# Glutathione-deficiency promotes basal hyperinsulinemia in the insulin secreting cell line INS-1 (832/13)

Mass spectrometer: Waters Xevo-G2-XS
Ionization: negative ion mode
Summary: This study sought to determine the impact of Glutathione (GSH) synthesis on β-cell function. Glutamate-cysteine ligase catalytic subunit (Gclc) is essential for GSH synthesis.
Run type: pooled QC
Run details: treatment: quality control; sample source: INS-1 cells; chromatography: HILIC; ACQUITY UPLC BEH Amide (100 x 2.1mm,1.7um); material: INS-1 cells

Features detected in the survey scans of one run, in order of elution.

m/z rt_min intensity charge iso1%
403.267 0.58 8.4e3 - -
590.445 0.58 8.0e3 - -
188.038 0.58 8.7e4 - -
371.060 0.58 7.4e4 1 18
687.338 0.58 7.2e4 1 36
376.253 0.58 6.6e4 1 21
311.296 0.58 6.2e4 - -
110.974 0.58 5.6e4 - -
404.282 0.58 3.0e4 - -
332.673 0.58 2.8e4 - -
673.322 0.58 2.8e4 - -
541.319 0.58 2.8e4 - -
427.260 0.58 2.2e4 - -
645.327 0.58 2.0e4 - -
402.267 0.58 1.8e4 - -
325.666 0.58 1.2e4 - -
497.296 0.58 1.1e4 - -
701.354 0.58 1.0e4 - -
611.319 0.58 8.3e3 - -
876.588 0.58 7.3e3 - -
357.278 0.59 6.2e4 - -
665.357 0.59 5.6e4 1 39
348.220 0.59 5.0e4 - -
337.311 0.59 4.4e4 - -
367.355 0.59 4.3e4 - -
320.189 0.59 3.2e4 - -
333.279 0.59 3.1e4 - -
651.340 0.59 2.6e4 1 37
359.293 0.59 2.6e4 - -
193.087 0.59 1.8e4 - -
893.538 0.59 1.7e4 - -
384.220 0.59 1.5e4 - -
637.323 0.59 1.4e4 - -
895.550 0.59 1.1e4 - -
827.493 0.59 9.5e3 - -
439.377 0.59 9.2e3 - -
95.951 0.59 6.5e3 - -
829.503 0.60 9.1e4 1 33
355.263 0.60 8.6e4 - -
249.032 0.60 7.4e4 - -
331.263 0.60 6.6e4 - -
334.206 0.60 5.0e4 - -
855.519 0.60 2.9e4 1 51
797.175 0.60 9.4e4 - -
792.003 0.60 7.7e4 - -
796.169 0.60 7.5e4 - -
787.456 0.60 5.7e4 - -
309.279 0.60 5.1e4 - -
307.264 0.60 2.5e4 - -
537.261 0.60 1.3e4 - -
770.013 0.61 9.5e4 - -
763.457 0.61 8.8e4 1 38
773.164 0.61 8.7e4 2 82
779.489 0.61 8.6e4 1 49
743.987 0.61 6.9e4 - -
729.471 0.61 6.8e4 1 41
329.248 0.61 5.9e4 1 24
775.175 0.61 5.8e4 - -
753.473 0.61 3.7e4 1 32
713.440 0.61 3.6e4 1 39
750.511 0.61 3.1e4 - -
803.490 0.61 2.2e4 - -
737.441 0.61 1.4e4 1 57
689.445 0.61 1.4e4 1 41
727.457 0.61 1.3e4 - -
703.461 0.61 9.6e3 - -
509.288 0.61 7.1e3 - -
706.472 0.61 5.2e3 - -
305.246 0.61 6.8e4 - -
395.243 0.61 5.0e4 1 21
299.024 0.61 1.0e4 - -
470.207 0.61 9.6e3 - -
411.349 0.61 7.3e3 - -
887.614 0.61 5.4e3 - -
256.394 0.62 5.3e4 - -
1099.757 0.62 1.5e4 1 39
1125.770 0.62 1.4e4 1 72
1098.747 0.62 1.2e4 - -
1123.761 0.62 1.1e4 1 59
1121.742 0.62 9.9e3 1 63
295.262 0.62 8.8e3 - -
1095.729 0.62 8.6e3 1 67
1101.774 0.62 8.2e3 1 73
393.231 0.62 7.8e3 - -
1145.741 0.62 6.8e3 1 72
467.261 0.62 6.2e3 - -
269.246 0.62 9.1e4 - -
254.222 0.62 4.0e4 - -
267.231 0.62 3.7e4 - -
299.201 0.62 9.4e3 - -
1073.742 0.62 8.8e3 1 64
1051.755 0.62 7.9e3 1 67
1075.759 0.62 7.5e3 1 63
1071.729 0.62 6.1e3 - -
830.487 0.63 1.4e4 - -
880.500 0.63 1.2e4 1 50
856.502 0.63 1.2e4 - -
906.518 0.63 9.5e3 - -
902.483 0.63 7.4e3 1 61
854.486 0.63 6.9e3 - -
